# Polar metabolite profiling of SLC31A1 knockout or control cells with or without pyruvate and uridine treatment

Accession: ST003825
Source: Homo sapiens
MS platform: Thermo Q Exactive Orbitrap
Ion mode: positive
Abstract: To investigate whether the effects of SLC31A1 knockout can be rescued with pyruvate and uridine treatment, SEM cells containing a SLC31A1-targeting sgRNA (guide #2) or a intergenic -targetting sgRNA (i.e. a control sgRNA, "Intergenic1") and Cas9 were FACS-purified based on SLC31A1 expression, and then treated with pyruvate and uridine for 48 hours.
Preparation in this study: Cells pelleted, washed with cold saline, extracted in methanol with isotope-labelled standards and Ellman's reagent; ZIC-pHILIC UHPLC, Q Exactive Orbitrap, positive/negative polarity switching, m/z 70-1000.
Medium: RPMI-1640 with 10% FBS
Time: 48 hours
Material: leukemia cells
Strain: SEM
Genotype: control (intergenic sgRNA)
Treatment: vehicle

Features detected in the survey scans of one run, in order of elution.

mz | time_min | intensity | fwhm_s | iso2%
284.106 | 8.63 | 1.3e5 | 10 | -
123.040 | 8.63 | 1.2e5 | 28 | -
296.065 | 8.63 | 8.5e4 | 6 | -
165.113 | 8.63 | 7.2e4 | 33 | -
279.158 | 8.63 | 6.7e4 | 51 | -
189.196 | 8.66 | 4.0e5 | 42 | -
362.082 | 8.66 | 1.6e5 | 6 | -
159.186 | 8.66 | 7.3e4 | 34 | -
688.106 | 8.66 | 7.0e4 | 7 | -
213.160 | 8.66 | 6.5e4 | 30 | -
166.026 | 8.66 | 4.7e4 | 7 | -
98.984 | 8.68 | 2.7e5 | 12 | -
86.096 | 8.68 | 1.9e5 | 13 | -
480.114 | 8.68 | 1.8e5 | 13 | -
71.073 | 8.68 | 1.5e5 | 12 | -
188.103 | 8.68 | 8.3e4 | 16 | -
115.123 | 8.68 | 7.3e4 | 42 | -
442.127 | 8.70 | 3.6e5 | 7 | -
368.097 | 8.70 | 3.2e5 | 12 | -
362.107 | 8.70 | 2.1e5 | 27 | -
319.075 | 8.70 | 2.0e5 | 18 | -
232.101 | 8.70 | 1.4e5 | 80 | -
441.130 | 8.70 | 1.1e5 | 6 | -
338.085 | 8.70 | 1.0e5 | 27 | -
131.081 | 8.70 | 1.0e5 | 12 | -
141.139 | 8.70 | 9.9e4 | 22 | -
435.116 | 8.70 | 9.6e4 | 27 | -
456.070 | 8.70 | 8.9e4 | 10 | -
127.020 | 8.70 | 8.8e4 | 15 | -
140.126 | 8.70 | 8.3e4 | 31 | -
401.068 | 8.70 | 7.6e4 | 46 | -
275.076 | 8.73 | 3.2e5 | 33 | -
148.004 | 8.73 | 3.2e5 | 15 | -
193.054 | 8.73 | 3.1e5 | 16 | -
373.053 | 8.73 | 2.8e5 | 12 | -
267.118 | 8.73 | 2.2e5 | 19 | -
405.099 | 8.73 | 1.9e5 | 27 | -
143.048 | 8.73 | 1.8e5 | 13 | -
284.097 | 8.73 | 1.8e5 | 21 | -
282.081 | 8.73 | 1.6e5 | 12 | -
387.102 | 8.73 | 1.3e5 | 24 | -
321.079 | 8.73 | 1.3e5 | 34 | -
320.096 | 8.73 | 1.2e5 | 13 | -
303.069 | 8.73 | 1.1e5 | 47 | -
431.078 | 8.73 | 1.0e5 | 18 | -
146.045 | 8.73 | 9.7e4 | 18 | -
143.154 | 8.73 | 9.0e4 | 113 | -
320.107 | 8.73 | 8.4e4 | 42 | -
412.097 | 8.73 | 5.9e4 | 6 | -
433.107 | 8.75 | 3.4e5 | 15 | -
232.042 | 8.75 | 3.3e5 | 16 | -
261.060 | 8.75 | 2.3e5 | 16 | -
208.081 | 8.75 | 2.2e5 | 21 | -
501.066 | 8.75 | 2.2e5 | 7 | -
380.117 | 8.75 | 2.1e5 | 40 | -
523.047 | 8.75 | 2.0e5 | 7 | -
314.107 | 8.75 | 1.9e5 | 18 | -
426.123 | 8.75 | 1.9e5 | 24 | -
285.058 | 8.75 | 1.9e5 | 21 | -
398.031 | 8.75 | 1.7e5 | 12 | -
377.117 | 8.75 | 1.7e5 | 16 | -
376.049 | 8.75 | 1.6e5 | 7 | -
242.066 | 8.75 | 1.5e5 | 10 | -
230.078 | 8.75 | 1.2e5 | 13 | -
146.980 | 8.75 | 1.1e5 | 41 | -
626.076 | 8.75 | 1.1e5 | 6 | -
201.051 | 8.75 | 1.1e5 | 13 | -
215.055 | 8.75 | 1.1e5 | 6 | -
377.070 | 8.75 | 1.0e5 | 30 | -
273.018 | 8.75 | 9.8e4 | 7 | -
368.081 | 8.78 | 4.2e5 | 18 | -
319.063 | 8.78 | 3.7e5 | 16 | -
351.009 | 8.78 | 3.3e5 | 13 | -
399.011 | 8.78 | 2.8e5 | 18 | -
291.068 | 8.78 | 2.7e5 | 16 | -
773.068 | 8.78 | 2.2e5 | 10 | -
237.006 | 8.78 | 2.1e5 | 16 | -
264.071 | 8.78 | 2.1e5 | 13 | -
306.081 | 8.78 | 2.1e5 | 25 | -
304.065 | 8.78 | 2.0e5 | 15 | -
408.112 | 8.78 | 2.0e5 | 38 | -
394.076 | 8.78 | 1.9e5 | 24 | -
374.129 | 8.78 | 1.9e5 | 12 | -
315.069 | 8.78 | 1.9e5 | 15 | -
318.092 | 8.78 | 1.6e5 | 10 | -
108.011 | 8.78 | 1.5e5 | 13 | -
611.081 | 8.78 | 1.5e5 | 7 | -
405.207 | 8.78 | 1.4e5 | 13 | -
295.084 | 8.78 | 1.3e5 | 19 | -
279.070 | 8.78 | 1.2e5 | 18 | -
227.055 | 8.78 | 1.2e5 | 19 | -
290.086 | 8.78 | 1.0e5 | 12 | -
173.044 | 8.78 | 9.3e4 | 10 | -
423.123 | 8.78 | 9.2e4 | 22 | -
211.071 | 8.78 | 8.7e4 | 18 | -
334.111 | 8.78 | 8.7e4 | 9 | -
329.086 | 8.78 | 8.2e4 | 22 | -
292.113 | 8.80 | 4.1e5 | 16 | -
324.091 | 8.80 | 3.3e5 | 16 | -
168.011 | 8.80 | 3.0e5 | 12 | -
